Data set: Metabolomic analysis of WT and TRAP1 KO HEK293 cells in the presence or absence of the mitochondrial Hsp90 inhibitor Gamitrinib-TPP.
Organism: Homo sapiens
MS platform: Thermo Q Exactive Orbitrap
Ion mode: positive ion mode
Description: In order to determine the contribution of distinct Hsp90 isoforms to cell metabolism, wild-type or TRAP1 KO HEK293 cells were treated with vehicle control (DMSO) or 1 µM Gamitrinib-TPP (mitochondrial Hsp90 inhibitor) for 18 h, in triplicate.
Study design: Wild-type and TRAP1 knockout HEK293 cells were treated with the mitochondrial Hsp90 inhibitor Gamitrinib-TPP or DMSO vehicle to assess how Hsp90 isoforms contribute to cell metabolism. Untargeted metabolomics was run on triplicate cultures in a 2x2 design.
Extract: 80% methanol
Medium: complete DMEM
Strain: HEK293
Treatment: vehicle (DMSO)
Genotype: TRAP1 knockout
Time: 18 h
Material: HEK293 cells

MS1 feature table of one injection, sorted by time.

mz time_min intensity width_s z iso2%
400.091 9.14 2.2e4 14 - -
165.047 9.14 1.9e4 14 - -
200.023 9.16 1.4e5 113 - -
162.126 9.16 8.7e4 11 - -
147.115 9.16 4.7e4 14 - -
158.013 9.16 4.1e4 46 - -
389.062 9.16 3.2e4 12 - -
513.083 9.16 3.1e4 11 - -
280.090 9.16 2.9e4 10 - -
164.128 9.16 2.8e4 37 - -
172.152 9.16 2.5e4 54 - -
147.044 9.18 1.9e5 16 - -
199.039 9.18 1.7e5 39 - -
223.107 9.18 1.5e5 12 - -
267.071 9.18 7.8e4 15 - -
327.080 9.18 6.3e4 16 - -
343.057 9.18 6.1e4 19 - -
250.051 9.18 5.8e4 14 - -
384.034 9.18 4.9e4 19 - -
368.057 9.18 4.5e4 20 - -
423.083 9.18 4.1e4 11 - -
258.108 9.18 3.7e4 12 - -
324.022 9.18 3.6e4 18 - -
211.144 9.18 3.2e4 13 - -
118.065 9.18 2.7e4 12 - -
164.107 9.18 2.5e4 52 - -
401.102 9.18 2.5e4 11 - -
626.139 9.18 2.2e4 6 - -
202.144 9.18 2.0e4 93 - -
373.085 9.18 1.9e4 10 - -
308.048 9.20 1.8e5 18 1 -
225.072 9.20 1.5e5 118 - -
429.101 9.20 1.4e5 12 1 -
242.019 9.20 1.3e5 18 1 -
302.031 9.20 6.0e4 18 - -
168.099 9.20 5.3e4 12 - -
305.098 9.20 5.3e4 19 - -
185.021 9.20 4.7e4 134 - -
321.076 9.20 4.6e4 15 - -
264.001 9.20 3.8e4 15 - -
261.144 9.20 3.5e4 10 - -
162.127 9.20 3.0e4 11 - -
237.979 9.20 2.3e4 24 - -
466.037 9.20 2.2e4 11 - -
228.232 9.20 2.2e4 49 - -
324.013 9.20 2.0e4 19 - -
150.128 9.20 1.9e4 46 - -
137.060 9.20 1.9e4 18 - -
188.070 9.20 1.9e4 9 - -
414.012 9.20 1.8e4 16 - -
405.200 9.20 1.7e4 12 - -
130.061 9.20 1.7e4 33 - -
302.081 9.20 1.7e4 14 - -
248.027 9.22 1.2e5 20 - -
162.123 9.22 9.6e4 17 - -
182.073 9.22 7.8e4 13 - -
332.009 9.22 6.1e4 16 - -
284.003 9.22 6.0e4 18 - -
180.978 9.22 3.8e4 45 - -
228.098 9.22 3.7e4 13 - -
367.150 9.22 3.2e4 11 - -
286.053 9.22 2.9e4 16 - -
505.086 9.22 2.7e4 11 - -
182.095 9.22 2.4e4 6 - -
146.127 9.22 2.3e4 8 - -
184.108 9.22 2.2e4 44 - -
511.103 9.22 1.4e4 11 - -
129.139 9.25 5.3e4 75 - -
146.081 9.25 5.3e4 41 - -
311.022 9.25 5.1e4 19 - -
218.034 9.25 3.2e4 33 - -
392.030 9.25 2.4e4 10 - -
445.075 9.25 2.2e4 9 - -
202.123 9.25 2.1e4 94 - -
286.001 9.25 2.0e4 11 - -
384.089 9.25 2.0e4 11 - -
346.004 9.25 2.0e4 9 - -
173.165 9.25 1.7e4 135 - -
107.049 9.25 1.7e4 11 - -
143.107 9.25 1.5e4 47 - -
173.092 9.27 9.7e4 12 - -
242.053 9.27 3.5e4 106 - -
406.071 9.27 3.0e4 10 - -
134.060 9.27 2.5e4 20 - -
154.123 9.27 2.2e4 43 - -
202.969 9.27 2.1e4 30 - -
450.059 9.27 2.1e4 11 - -
415.991 9.27 1.9e4 9 - -
148.039 9.27 1.8e4 19 - -
203.015 9.29 1.1e5 17 - -
330.030 9.29 2.4e4 18 - -
164.143 9.29 1.9e4 141 - -
274.187 9.29 1.7e4 6 - -
224.997 9.29 1.6e4 11 - -
248.170 9.29 1.5e4 44 - -
420.197 9.29 1.4e4 9 - -
78.956 9.31 3.9e4 76 - -
193.143 9.31 1.8e4 44 - -
194.085 9.31 1.7e4 54 - -
157.061 9.33 1.6e5 16 - -
232.118 9.33 2.3e4 20 - -
218.989 9.33 1.6e4 12 - -
285.018 9.33 1.5e4 10 - -
207.028 9.33 1.5e4 15 - -
156.102 9.35 8.8e4 19 - -
177.087 9.35 2.1e4 14 - -
169.133 9.38 3.1e4 48 - -
173.078 9.38 2.9e4 25 - -
139.075 9.38 1.4e4 24 - -
160.901 9.40 2.9e4 35 - -
274.910 9.40 1.7e4 30 - -
153.064 9.40 1.5e4 37 - -
103.131 9.40 1.5e4 48 - -
168.946 9.42 1.5e5 38 - -
194.048 9.42 6.8e4 17 - -
343.234 9.42 2.5e4 16 - -
146.926 9.42 2.4e4 32 - -
86.024 9.42 2.3e4 43 - -
226.930 9.42 1.8e4 34 - -
292.959 9.42 1.8e4 41 - -
278.955 9.42 1.7e4 28 - -
213.931 9.42 1.6e4 42 - -
184.920 9.44 4.3e4 35 - -
296.918 9.44 2.6e4 32 - -
238.012 9.44 2.3e4 19 - -
113.046 9.44 2.0e4 43 - -
148.035 9.44 1.9e4 17 - -
190.098 9.44 1.4e4 20 - -
304.899 9.46 3.6e4 39 - -
281.054 9.46 3.1e4 17 - -
302.974 9.46 2.9e4 38 - -
277.089 9.46 2.7e4 23 - -
303.036 9.46 2.6e4 16 - -
265.077 9.46 2.6e4 17 - -
244.129 9.46 2.4e4 12 - -
133.982 9.46 2.1e4 38 - -
316.080 9.46 1.9e4 67 - -
426.987 9.46 1.8e4 30 - -
112.087 9.46 1.6e4 48 - -
286.996 9.46 1.5e4 29 - -
204.098 9.49 6.9e4 17 - -
226.988 9.49 4.9e4 39 - -
331.024 9.49 4.5e4 17 - -
100.039 9.49 3.8e4 44 - -
203.103 9.49 3.2e4 15 - -
287.059 9.49 2.4e4 17 - -
250.892 9.49 2.0e4 33 - -
363.057 9.49 1.5e4 15 - -
234.918 9.51 5.7e4 41 - -
268.998 9.51 1.8e4 33 - -
248.124 9.51 1.8e4 15 - -
246.108 9.51 1.6e4 16 - -
378.133 9.51 1.6e4 7 - -
321.913 9.53 4.8e4 38 - -
147.076 9.53 4.6e4 30 - -
250.949 9.53 3.5e4 42 - -
323.909 9.53 2.9e4 39 - -
274.936 9.53 1.6e4 32 - -
311.032 9.53 1.5e4 13 - -
225.029 9.53 1.4e4 34 - -
127.050 9.55 1.7e5 15 - -
175.108 9.55 1.4e5 17 1 -
197.090 9.55 4.8e4 20 - -
244.932 9.55 4.3e4 38 - -
219.072 9.55 2.0e4 12 - -
309.042 9.55 2.0e4 16 - -
407.887 9.55 1.5e4 21 - -
278.903 9.57 3.4e4 38 - -
404.913 9.57 2.5e4 29 - -
444.894 9.57 2.2e4 23 - -
210.957 9.60 5.3e4 49 - -
344.892 9.60 2.0e4 28 - -
340.920 9.60 1.5e4 21 - -
322.910 9.62 1.7e5 37 - -
189.970 9.62 3.3e4 44 - -
218.113 9.62 1.6e4 20 - -
207.097 9.62 1.4e4 9 - -
338.884 9.64 3.7e4 38 - -
186.912 9.64 2.6e4 39 - -
147.118 9.64 2.4e4 30 - -
380.868 9.64 2.2e4 41 - -
183.975 9.64 2.1e4 54 - -
105.104 9.64 2.0e4 26 - -
247.129 9.64 1.7e4 21 - -
148.114 9.66 9.0e4 28 1 -
400.887 9.66 2.3e4 46 - -
324.906 9.66 1.9e4 37 - -
226.904 9.66 1.5e4 30 - -
147.959 9.68 2.1e4 42 - -
284.134 9.71 3.2e4 17 - -
229.962 9.71 1.9e4 37 - -
159.076 9.71 1.5e4 17 - -
176.128 9.71 1.5e4 9 - -
206.102 9.71 1.4e4 13 - -
393.297 9.75 6.2e4 35 - -
177.087 9.75 3.0e4 14 - -
361.041 9.75 2.7e4 21 - -
429.092 9.75 2.3e4 14 - -
273.108 9.75 1.6e4 14 - -
169.058 9.77 1.9e4 13 - -
243.109 9.77 1.8e4 13 - -
202.069 9.79 7.5e4 23 - -
285.043 9.79 5.6e4 22 - -
407.110 9.79 3.9e4 14 - -
183.043 9.79 2.8e4 14 - -
250.178 9.79 2.2e4 25 - -
164.136 9.79 2.1e4 153 - -
261.144 9.79 1.9e4 22 - -
244.191 9.79 1.5e4 44 - -
148.097 9.82 8.6e4 37 - -
233.107 9.82 3.8e4 16 - -
175.119 9.82 3.3e4 23 - -
266.172 9.82 2.2e4 19 - -
243.095 9.82 2.1e4 19 - -
328.012 9.82 1.9e4 19 - -
123.941 9.82 1.7e4 41 - -
230.113 9.82 1.7e4 10 - -
225.991 9.82 1.7e4 7 - -
186.112 9.82 1.6e4 46 - -
371.113 9.82 1.6e4 8 - -
180.904 9.82 1.6e4 34 - -
276.144 9.82 1.5e4 8 - -
263.073 9.84 4.2e4 18 - -
162.076 9.84 3.3e4 35 - -
162.951 9.84 2.3e4 37 - -
113.034 9.84 1.9e4 14 - -
250.009 9.84 1.5e4 10 - -
364.984 9.84 1.4e4 13 - -
210.017 9.86 1.1e5 14 - -
247.140 9.86 8.6e4 15 - -
204.009 9.86 7.5e4 12 - -
149.027 9.86 4.9e4 13 - -
174.087 9.86 3.3e4 17 - -
336.997 9.86 1.8e4 17 - -
236.149 9.86 1.6e4 16 - -
285.055 9.86 1.5e4 18 - -
229.118 9.88 1.7e5 19 - -
193.095 9.88 9.2e4 15 - -
190.107 9.88 5.4e4 17 - -
290.160 9.88 3.6e4 13 - -
401.214 9.88 2.8e4 13 - -
161.092 9.88 2.5e4 41 - -
383.023 9.88 1.5e4 18 - -
263.061 9.90 1.4e5 25 1 16
180.087 9.90 7.9e4 31 - -
147.022 9.90 3.6e4 11 - -
165.925 9.90 2.5e4 18 - -
157.080 9.90 1.9e4 16 - -
150.998 9.90 1.6e4 8 - -
323.040 9.90 1.5e4 15 - -
279.039 9.92 1.2e5 25 1 -
224.058 9.92 7.2e4 13 - -
520.984 9.92 3.9e4 21 - -
261.121 9.92 3.8e4 17 - -
82.945 9.92 3.6e4 31 - -
216.066 9.92 2.4e4 13 - -
96.922 9.92 2.3e4 43 - -
121.974 9.92 2.2e4 36 - -
394.301 9.92 2.0e4 23 - -
147.113 9.92 1.8e4 17 - -
103.123 9.92 1.6e4 17 - -
239.089 9.92 1.5e4 6 - -
292.035 9.92 1.5e4 23 - -
219.026 9.94 1.3e5 20 - -
301.021 9.94 6.0e4 21 - -
114.055 9.94 5.4e4 12 - -
225.034 9.94 3.7e4 23 - -
113.071 9.94 3.6e4 54 - -
251.031 9.94 2.7e4 18 - -
365.105 9.94 2.4e4 14 - -
198.089 9.94 2.2e4 10 - -
241.070 9.94 2.2e4 11 - -
230.122 9.94 2.1e4 17 - -
231.124 9.94 2.1e4 37 - -
323.001 9.94 2.0e4 23 - -
392.105 9.94 1.9e4 13 - -
423.999 9.94 1.7e4 18 - -
129.054 9.94 1.7e4 47 - -
595.034 9.94 1.6e4 15 - -
336.098 9.94 1.6e4 7 - -
349.007 9.94 1.5e4 11 - -
786.162 9.94 1.4e4 9 - -
189.123 9.94 1.4e4 13 - -
383.115 9.96 1.7e5 14 1 -
307.026 9.96 1.3e5 17 - -
320.065 9.96 1.3e5 26 - -
406.985 9.96 7.2e4 19 - -
164.930 9.96 6.8e4 41 - -
106.046 9.96 5.9e4 28 - -
79.990 9.96 4.0e4 11 - -
405.199 9.96 3.3e4 24 - -
351.068 9.96 2.6e4 9 - -
275.134 9.96 2.5e4 9 - -
506.988 9.96 2.0e4 14 - -
220.557 9.96 2.0e4 15 - -
193.002 9.96 2.0e4 40 - -
216.161 9.96 1.9e4 10 - -
407.076 9.96 1.7e4 10 - -
233.063 9.98 9.6e4 13 - -
329.007 9.98 8.8e4 27 - -
142.948 9.98 8.3e4 43 - -
424.996 9.98 7.3e4 21 - -
509.072 9.98 5.7e4 20 - -
252.144 9.98 5.3e4 25 - -
306.030 9.98 4.9e4 9 - -
236.073 9.98 3.8e4 19 - -
339.060 9.98 2.8e4 20 - -
452.880 9.98 2.6e4 16 - -
405.988 9.98 2.3e4 16 - -
375.198 9.98 2.2e4 10 - -
459.102 10.00 5.9e4 18 - -
198.209 10.00 4.8e4 7 - -
184.045 10.00 3.8e4 18 - -
323.011 10.00 3.4e4 19 - -
111.092 10.00 3.1e4 54 - -
233.999 10.00 2.8e4 8 - -
308.091 10.00 2.7e4 27 - -
116.143 10.00 2.5e4 4 - -
494.078 10.00 1.6e4 15 - -
216.033 10.02 1.5e5 10 - -
176.029 10.02 8.9e4 10 - -
140.068 10.02 8.8e4 10 - -
258.044 10.02 5.0e4 8 - -
290.075 10.02 4.7e4 9 - -
365.068 10.02 3.8e4 12 - -
282.005 10.02 3.8e4 7 - -
177.044 10.02 3.7e4 11 - -
213.098 10.04 8.2e4 19 - -
198.097 10.04 7.3e4 16 - -
72.055 10.06 1.5e5 6 - -
192.014 10.06 1.2e5 14 - -
210.054 10.06 1.1e5 14 - -
366.116 10.06 1.0e5 25 - -
271.071 10.06 2.6e4 5 - -
460.077 10.06 2.4e4 7 - -
329.092 10.08 1.9e5 8 - -
138.055 10.08 6.1e4 12 - -
84.057 10.08 1.8e4 12 - -
112.062 10.10 1.1e5 185 - -
263.158 10.10 1.1e5 14 - -
247.129 10.10 6.5e4 10 - -
544.153 10.10 5.2e4 12 - -
260.171 10.10 2.8e4 14 - -
338.050 10.10 2.5e4 7 - -
154.065 10.12 1.6e5 6 - -
417.200 10.12 9.5e4 10 - -
212.017 10.12 7.3e4 8 - -
126.128 10.12 6.2e4 36 - -
547.267 10.14 2.2e5 8 - -
72.055 10.14 2.0e5 12 - -
344.133 10.14 1.9e5 14 1 -
542.230 10.14 1.9e5 8 - -
438.179 10.14 1.8e5 12 - -
365.146 10.14 1.1e5 13 - -
221.018 10.14 9.9e4 8 - -
675.222 10.14 6.8e4 6 - -
124.039 10.14 6.2e4 19 - -
190.130 10.16 1.7e5 14 - -
132.115 10.16 1.7e5 13 - -
132.109 10.16 1.3e5 11 - -
286.124 10.16 5.3e4 7 - -
433.143 10.16 2.7e4 11 - -
301.101 10.16 2.6e4 12 - -
334.121 10.18 2.1e5 15 - -
522.171 10.18 1.3e5 11 - -
426.168 10.18 1.3e5 8 - -
496.215 10.18 1.2e5 10 - -
525.285 10.18 1.1e5 5 - -
137.071 10.18 9.4e4 20 - -
343.087 10.18 6.7e4 11 - -
235.080 10.18 6.6e4 14 - -
115.050 10.18 4.8e4 19 - -
317.080 10.20 1.6e5 9 - -
152.022 10.20 1.6e5 17 - -
421.131 10.20 3.6e4 9 - -
343.164 10.22 2.1e5 18 - -
263.160 10.22 1.5e5 9 - -
407.075 10.24 1.1e5 14 - -
126.055 10.24 1.1e5 42 - -
274.017 10.24 4.1e4 13 - -
383.115 10.26 1.6e5 11 - -
168.077 10.26 1.3e5 21 - -
488.178 10.26 1.2e5 7 - -
120.062 10.26 1.1e5 8 - -
142.948 10.26 1.0e5 11 - -
436.138 10.26 9.2e4 7 - -
98.060 10.26 6.6e4 10 - -
140.002 10.26 6.6e4 24 - -
156.138 10.26 5.6e4 23 - -
323.011 10.26 3.2e4 8 - -
402.133 10.26 2.4e4 8 - -
390.105 10.28 2.3e5 12 - -
180.003 10.28 1.3e5 11 - -
130.063 10.28 1.0e5 13 - -
173.030 10.28 9.8e4 17 - -
287.146 10.28 9.7e4 11 - -
309.128 10.28 8.3e4 7 - -
380.151 10.28 7.7e4 11 - -
331.110 10.28 6.8e4 12 - -
299.052 10.28 6.5e4 13 - -
